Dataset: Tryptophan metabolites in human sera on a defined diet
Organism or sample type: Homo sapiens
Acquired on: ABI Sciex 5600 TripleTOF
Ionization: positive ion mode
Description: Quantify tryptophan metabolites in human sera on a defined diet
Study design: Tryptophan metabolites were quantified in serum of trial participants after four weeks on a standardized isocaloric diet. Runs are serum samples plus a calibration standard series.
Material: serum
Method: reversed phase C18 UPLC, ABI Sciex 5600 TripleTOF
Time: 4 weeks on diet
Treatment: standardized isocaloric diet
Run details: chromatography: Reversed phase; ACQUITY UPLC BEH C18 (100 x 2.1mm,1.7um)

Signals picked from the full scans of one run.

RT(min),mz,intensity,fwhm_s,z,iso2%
4.56,180.117,3.0e2,7,-,-
4.56,141.996,6.1e1,25,-,-
4.68,125.118,7.9e2,21,-,-
4.68,175.136,6.9e2,16,-,-
4.68,116.117,2.4e2,16,-,-
4.68,465.500,1.9e2,18,-,-
4.68,107.095,1.8e2,14,-,-
4.68,270.308,1.1e2,28,-,-
4.68,371.359,8.8e1,30,-,-
4.68,191.124,7.5e1,34,-,-
4.68,162.986,5.1e1,25,-,-
4.72,289.159,1.9e2,23,-,-
4.72,234.106,1.9e2,18,-,-
4.72,299.175,1.9e2,9,-,-
4.72,120.092,1.7e2,14,-,-
4.72,203.165,9.1e1,18,-,-
4.72,151.937,7.7e1,41,-,-
4.72,221.105,7.4e1,14,-,-
4.72,121.112,4.7e1,21,-,-
4.76,85.034,2.8e2,11,-,-
4.76,77.044,2.0e2,16,-,-
4.76,120.055,1.7e2,11,-,-
4.76,220.206,1.2e2,18,-,-
4.76,392.334,1.2e2,25,-,-
4.76,239.265,1.0e2,64,-,-
4.76,232.205,6.7e1,25,-,-
4.76,186.133,6.6e1,28,-,-
4.76,221.140,5.4e1,34,-,-
4.79,185.148,6.0e2,18,-,-
4.79,158.133,3.5e2,9,-,-
4.79,313.180,1.5e2,16,-,-
4.79,207.085,1.2e2,25,-,-
4.79,242.281,8.0e1,18,-,-
4.83,245.162,7.7e2,11,-,-
4.87,253.132,5.9e2,12,-,-
4.87,171.117,3.7e2,32,-,-
4.87,177.109,2.9e2,7,-,-
4.87,173.096,2.5e2,21,-,-
4.87,160.977,1.6e2,9,-,-
4.87,358.242,1.5e2,28,-,-
4.87,188.088,1.2e2,30,-,-
4.87,210.136,1.1e2,18,-,-
4.87,303.920,8.4e1,25,-,-
4.87,384.348,8.0e1,21,-,-
4.87,159.129,7.7e1,25,-,-
4.87,327.119,7.4e1,11,-,-
4.91,91.061,3.3e2,9,-,-
4.91,84.051,2.7e2,9,-,-
4.91,234.007,1.2e2,25,-,-
4.91,100.084,9.9e1,90,-,-
4.91,271.174,8.1e1,14,-,-
4.91,118.948,5.4e1,14,-,-
4.91,136.125,5.2e1,28,-,-
4.91,162.012,4.9e1,18,-,-
4.91,123.127,4.8e1,25,-,-
4.95,358.247,2.5e2,12,-,-
4.95,155.085,6.8e1,25,-,-
4.95,150.141,6.0e1,14,-,-
4.99,123.091,7.1e2,7,-,-
4.99,151.089,6.5e2,11,-,-
4.99,95.092,3.0e2,11,-,-
4.99,133.078,6.3e1,14,-,-
5.02,132.077,1.6e2,25,-,-
5.02,258.915,1.6e2,39,-,-
5.02,158.018,1.1e2,53,-,-
5.02,91.512,1.0e2,21,-,-
5.02,119.968,9.2e1,25,-,-
5.02,83.946,6.1e1,28,-,-
5.06,55.011,2.7e2,34,-,-
5.06,83.055,2.3e2,18,-,-
5.10,149.037,7.9e2,11,-,-
5.10,371.141,6.7e2,16,-,-
5.10,111.053,6.1e2,11,-,-
5.10,391.331,6.0e2,21,-,-
5.10,129.065,4.8e2,9,-,-
5.10,194.136,4.2e2,9,-,-
5.10,126.974,4.1e2,23,-,-
5.10,235.120,3.6e2,18,-,-
5.10,279.123,3.3e2,21,-,-
5.10,117.969,3.1e2,9,-,-
5.10,195.137,3.1e2,11,-,-
5.10,110.069,3.0e2,14,-,-
5.10,141.082,2.8e2,11,-,-
5.10,142.100,2.7e2,14,-,-
5.10,172.114,2.7e2,11,-,-
5.10,355.150,2.6e2,18,-,-
5.10,133.113,2.5e2,16,-,-
5.10,148.053,2.5e2,18,-,-
5.10,383.338,2.3e2,11,-,-
5.10,185.003,2.3e2,16,-,-
5.10,151.127,2.2e2,21,-,-
5.10,135.056,2.1e2,16,-,-
5.10,225.982,2.0e2,16,-,-
5.10,209.138,2.0e2,14,-,-
5.10,96.051,1.7e2,11,-,-
5.10,125.996,1.5e2,14,-,-
5.10,137.999,1.5e2,28,-,-
5.10,135.129,1.5e2,46,-,-
5.10,102.063,1.4e2,21,-,-
5.10,110.018,1.3e2,37,-,-
